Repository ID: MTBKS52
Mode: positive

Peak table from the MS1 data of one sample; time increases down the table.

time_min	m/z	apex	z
6.93	131.973	5.1e0	-
6.93	410.214	4.7e0	-
6.96	130.971	9.7e1	-
6.96	303.911	1.4e1	-
6.97	141.963	4.7e1	-
6.97	156.974	2.2e1	-
6.98	143.962	1.4e1	-
6.98	112.959	8.1e0	-
6.99	154.991	2.1e1	-
6.99	182.998	2.7e1	-
7.01	100.509	2.0e1	-
7.01	1461.706	7.1e0	-
7.04	110.021	4.7e1	-
7.05	169.980	1.9e1	-
7.05	172.985	1.7e1	-
7.06	102.011	1.0e1	-
7.07	171.995	2.8e1	-
7.08	130.012	1.2e1	-
7.09	113.970	3.9e1	-
7.09	179.148	2.1e1	-
7.09	236.952	1.5e1	-
7.10	114.972	1.1e1	-
7.11	139.978	1.5e1	-
7.11	172.987	1.4e1	-
7.12	186.967	9.7e1	-
7.12	111.522	1.7e1	-
7.13	112.021	7.1e1	-
7.13	125.987	4.1e0	-
7.14	101.048	1.2e1	-
7.15	187.959	9.1e0	-
7.16	100.516	1.8e1	-
7.17	110.021	4.6e1	-
7.17	139.039	1.2e1	-
7.17	102.016	8.4e0	-
7.17	165.993	7.1e0	-
7.19	130.015	1.4e1	-
7.19	172.029	8.6e0	-
7.20	160.978	5.1e0	-
7.22	182.981	2.9e1	-
7.22	126.975	1.0e1	-
7.23	236.939	1.5e1	-
7.23	112.514	1.1e1	-
7.23	131.961	6.1e0	-
7.25	112.023	5.3e1	-
7.25	149.959	2.6e1	-
7.26	171.141	4.1e0	-
7.27	171.989	1.6e1	-
7.28	130.036	4.7e0	-
7.28	144.994	3.0e0	-
7.29	100.519	1.9e1	-
7.30	209.129	9.3e0	-
7.31	282.945	7.7e0	-
7.31	527.165	4.4e1	-
7.32	159.975	2.0e1	-
7.32	169.978	1.7e1	-
7.33	117.934	7.1e0	-
7.34	147.970	9.5e0	-
7.35	100.013	9.1e0	-
7.36	143.958	1.4e1	-
7.37	113.015	1.2e1	-
7.37	142.979	8.7e0	-
7.40	141.965	5.6e1	-
7.41	117.940	7.1e0	-
7.42	401.194	5.6e1	-
7.42	473.151	5.5e1	-
7.42	185.992	5.0e0	-
7.42	158.009	4.3e1	-
7.42	156.980	1.8e1	-
7.43	117.932	6.9e0	-
7.44	433.102	1.0e1	-
7.45	169.983	1.6e1	-
7.45	112.519	1.2e1	-
7.46	112.523	8.1e0	-
7.47	236.193	6.1e0	-
7.48	112.019	6.5e1	-
7.51	139.029	1.8e1	-
7.51	128.942	8.7e0	-
7.52	102.095	1.0e1	-
7.54	208.953	7.1e0	-
7.56	199.997	1.8e1	-
7.56	110.521	7.7e0	-
7.56	112.978	5.1e0	-
7.57	126.970	8.8e0	-
7.58	143.046	7.1e0	-
7.59	151.964	5.1e0	-
7.59	100.515	2.2e1	-
7.60	113.971	4.2e1	-
7.60	185.006	2.4e1	-
7.60	353.243	1.4e1	-
7.61	158.012	3.5e1	-
7.61	481.310	1.3e1	-
7.62	100.511	1.8e1	-
7.62	112.518	1.2e1	-
7.64	114.976	7.1e0	-
7.64	130.010	1.8e1	-
7.64	241.881	1.7e1	-
7.64	238.943	9.1e0	-
7.65	111.523	2.2e1	-
7.69	162.133	1.6e1	-
7.70	237.155	9.0e1	-
